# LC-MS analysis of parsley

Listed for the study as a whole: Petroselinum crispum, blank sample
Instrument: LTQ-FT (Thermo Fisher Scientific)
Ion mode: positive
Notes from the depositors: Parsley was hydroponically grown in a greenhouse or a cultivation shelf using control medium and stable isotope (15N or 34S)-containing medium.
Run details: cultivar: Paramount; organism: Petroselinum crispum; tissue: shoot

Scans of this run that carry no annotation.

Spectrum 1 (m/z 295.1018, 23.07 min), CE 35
285.9562|60
277.8663|37
277.0667|854
271.3201|576
263.0425|62
259.0214|1000
251.2328|55
241.0944|372
235.0832|48
228.7746|292
228.0221|515
222.9674|47
214.1039|177
190.8736|52
190.0248|141
176.9321|60
174.9931|190
169.0952|156
163.0090|54
160.9637|52
145.0263|529
139.0496|59
132.8734|357
127.0037|78
120.9750|150
116.8732|37
114.9776|939
96.9796|416

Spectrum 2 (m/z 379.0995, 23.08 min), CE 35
372.9441|216
369.2547|84
361.0524|1000
359.9247|80
343.1174|39
333.1059|253
312.6803|203
307.1452|35
301.1365|57
298.3329|41
289.9712|54
288.1915|254
278.9621|128
276.9764|48
264.7160|65
263.0240|93
260.9240|408
247.0414|912
245.7926|90
243.2162|92
231.0591|41
226.2188|87
217.1154|111
213.1172|45
208.9902|34
184.9292|66
181.0799|51
144.0120|62

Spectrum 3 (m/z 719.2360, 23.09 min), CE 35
701.3781|492
682.6597|778
586.9782|357
584.9268|691
571.3619|207
557.2424|1000
395.0300|314
340.3455|493
333.1665|263

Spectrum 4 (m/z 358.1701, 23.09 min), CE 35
353.0298|33
350.3645|22
341.8060|500
341.0142|413
340.3370|432
314.7498|27
313.1193|44
312.3518|44
297.1652|24
296.1523|685
295.3391|1000
272.1414|22
259.8549|409
258.7226|218
241.9141|22
226.0516|49
209.8494|123
208.7998|146
197.1211|33
196.0417|22
179.0906|26
152.1708|48
151.0581|338
115.9684|65
115.0385|55

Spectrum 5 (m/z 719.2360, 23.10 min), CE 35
701.8445|418
569.9643|491
509.5545|1000
502.1530|369
500.4812|364
486.4011|419
344.1829|962

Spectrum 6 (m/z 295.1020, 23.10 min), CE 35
277.1103|1000
258.9723|922
252.1110|46
251.2894|93
250.2167|350
248.9598|383
240.8703|292
235.1141|52
228.0620|801
227.0086|56
217.0670|78
214.1866|115
206.8069|80
205.8189|56
205.1102|324
198.8856|90
191.0500|52
190.0659|205
174.9423|163
169.1318|144
163.1128|96
161.0609|56
145.0539|390
127.0120|100
121.0028|116
114.9968|866
96.9801|331
84.8960|80

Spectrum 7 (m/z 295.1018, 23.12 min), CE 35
277.0729|966
267.0516|86
259.1227|1000
251.1641|180
250.2367|250
248.9851|348
248.1574|68
245.0596|56
240.9715|381
237.0599|65
234.9808|79
228.0445|604
216.8799|83
214.2026|152
205.2081|434
198.8919|68
177.0580|59
174.9408|169
168.9088|110
162.9396|91
144.9956|524
139.1158|95
132.9148|586
132.1267|46
127.0625|75
121.1021|46
114.9869|785
96.9734|502

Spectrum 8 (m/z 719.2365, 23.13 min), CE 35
646.5696|808
575.1177|262
558.3241|238
552.2210|285
548.9561|793
512.5647|329
503.2418|512
379.4326|1000

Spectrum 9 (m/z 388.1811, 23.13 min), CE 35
324.9862|482
208.7825|1000
203.0679|20
162.9102|292
144.8518|133
127.0792|21

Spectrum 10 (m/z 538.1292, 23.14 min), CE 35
520.2592|114
409.1866|817
395.1388|30
334.0223|1000
317.1687|53
306.1211|130
231.0995|63

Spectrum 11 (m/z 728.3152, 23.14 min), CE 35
710.4790|45
662.5373|394
635.4494|108
630.2421|77
617.6572|159
596.9511|88
596.3477|1000
587.4128|71
582.6041|57
580.4880|26
578.6603|133
563.8145|71
551.8337|44
530.5305|543
506.5577|68
464.4277|254
429.2228|37
389.1660|40
349.2275|89

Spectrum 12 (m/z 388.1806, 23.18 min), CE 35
369.3941|49
324.9194|520
288.9379|26
208.8499|1000
162.8488|260
145.0161|118

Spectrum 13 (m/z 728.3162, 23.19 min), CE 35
710.3723|24
702.0080|117
682.3442|85
663.9118|65
663.0764|134
653.4456|215
597.0248|37
596.3707|1000
579.3310|21
578.4584|82
565.2908|64
533.9008|57
530.5510|241
503.5198|177
476.1781|371
468.2661|35
464.5573|80
396.2044|40
387.3005|70

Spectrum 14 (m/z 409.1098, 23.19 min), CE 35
400.2722|72
399.2784|249
391.1455|926
365.0312|161
364.1522|68
363.0854|531
352.2108|72
349.2495|79
347.0908|165
341.7787|77
338.1588|71
334.0718|1000
327.0704|64
321.2815|55
319.1809|61
308.2158|55
304.8327|81
304.2230|173
291.0816|178
247.0080|588
246.0791|91
231.0015|114
222.1969|69
212.0422|61
211.0664|240
204.0913|79
181.1685|106
132.0538|170

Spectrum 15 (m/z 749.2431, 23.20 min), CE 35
706.3245|193
631.1867|619
615.2358|1000
570.8219|305
539.9228|332
247.0107|761

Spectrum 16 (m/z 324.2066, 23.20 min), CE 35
268.1832|1000
212.1196|37

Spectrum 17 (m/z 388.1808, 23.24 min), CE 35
369.4302|40
324.8937|624
208.9585|1000
163.0274|321
145.0065|161
126.9033|32

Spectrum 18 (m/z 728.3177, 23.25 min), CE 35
710.4605|388
698.3076|271
686.6810|257
682.0897|135
662.2884|483
512.9455|1000
464.2698|663
463.1805|228
325.8792|535

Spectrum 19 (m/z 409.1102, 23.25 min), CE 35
400.0719|52
399.1021|86
391.1371|801
386.4694|133
364.2800|125
363.0731|437
349.1464|62
347.0406|137
344.2010|50
334.0975|1000
331.3399|39
312.3864|54
309.1222|114
303.3114|40
301.2584|46
291.1420|218
289.0533|67
279.8602|161
275.1106|202
262.1281|103
261.1981|98
247.0497|171
246.0264|193
231.0483|198
230.1467|82
211.1047|316
199.1777|55
132.1247|301

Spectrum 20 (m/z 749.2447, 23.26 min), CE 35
731.3543|479
586.5352|224
499.1440|1000
427.1097|283
409.3943|269
380.3508|911

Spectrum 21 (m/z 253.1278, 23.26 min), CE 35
237.8702|91
235.1096|761
231.7407|33
229.8259|32
225.1437|271
223.1006|43
217.1123|144
211.8843|59
211.1572|74
209.1809|40
207.1281|155
199.1182|67
197.1510|92
193.0860|169
189.1200|53
179.0217|61
175.0131|49
169.1920|93
167.0288|37
162.9700|458
154.9928|31
151.0755|112
145.0038|116
128.8416|40
127.0165|98
97.0518|41
90.8865|1000
84.9284|35

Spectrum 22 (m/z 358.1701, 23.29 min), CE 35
340.7940|500
339.9412|48
339.3058|31
294.9397|1000
294.2299|178
258.8226|387
257.9694|45
241.0448|21
225.9657|26
208.8670|146
178.8430|26
151.0994|35
150.0070|32
114.9959|68

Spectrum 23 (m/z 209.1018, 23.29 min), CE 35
194.1459|26
192.0359|49
191.0721|302
181.0493|75
177.0199|30
167.9859|68
167.0615|63
165.0598|43
162.9368|1000
150.0549|26
145.0700|45

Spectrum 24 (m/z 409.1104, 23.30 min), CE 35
400.2180|40
399.3431|71
396.9402|70
390.9855|1000
389.4256|38
387.0617|40
384.9865|159
368.0296|57
363.0829|487
349.0486|68
334.0389|561
319.1563|99
305.3068|59
300.3024|39
291.0699|216
280.2576|40
277.1509|148
275.1403|310
246.9833|102
246.0848|120
244.1378|52
234.8871|52
231.1876|44
226.7817|83
211.9524|135
211.0010|308
199.0470|94
158.1591|39

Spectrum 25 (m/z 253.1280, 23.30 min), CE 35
246.8686|35
238.1516|59
235.1558|744
232.2405|29
229.8264|131
225.1471|307
223.0754|58
217.0043|149
211.8828|88
210.9791|79
209.7952|30
209.1220|82
207.0855|139
199.0867|92
197.0288|216
193.0615|107
179.0024|50
174.9122|110
162.9080|418
151.0199|228
147.0163|37
144.9372|142
132.9781|36
128.9714|52
127.0790|53
98.8923|48
90.8844|1000
84.9552|54

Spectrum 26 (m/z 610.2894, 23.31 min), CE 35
592.1110|1000
566.0396|394
564.2086|373
528.8700|339
479.8805|537
478.3585|300
476.9000|128
415.9919|381
412.0211|62
396.0199|229
345.0909|95
340.7719|636
316.2293|238
312.7900|78
267.3347|289

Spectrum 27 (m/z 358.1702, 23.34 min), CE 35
340.6943|481
339.8690|33
339.2036|23
294.8412|1000
240.8322|20
226.1222|28
208.8671|104
151.0974|40
150.1151|21
114.9648|57

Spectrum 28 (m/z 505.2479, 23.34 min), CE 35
487.1151|201
476.4281|119
470.3469|77
463.9406|66
463.0921|49
451.3070|111
446.8595|60
415.3032|126
414.6870|591
408.9880|247
406.2668|47
404.2700|161
378.7209|195
376.3678|90
356.9084|92
354.2250|49
353.2127|85
342.9836|60
342.0569|73
339.1448|49
325.2726|37
320.0963|52
302.3119|84
301.2467|60
253.0159|1000
251.7638|69
245.0415|49
146.0119|63

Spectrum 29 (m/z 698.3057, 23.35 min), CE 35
684.0444|112
680.2836|1000
639.3524|198
608.0409|48
589.9980|216
579.6140|107
569.1661|344
566.2687|98
558.0341|65
536.0368|206
528.2521|250
404.8192|364

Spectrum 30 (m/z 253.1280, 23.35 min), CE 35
235.0848|489
225.1172|185
223.0928|66
216.9760|127
211.9792|41
211.1083|24
207.1449|161
199.0121|71
197.1481|49
196.1993|22
195.1816|25
194.0344|34
192.9884|35
188.9005|42
179.2250|40
177.1056|58
175.0297|52
168.9594|33
162.8600|236
151.0677|107
144.9317|101
126.8819|56
90.9991|1000
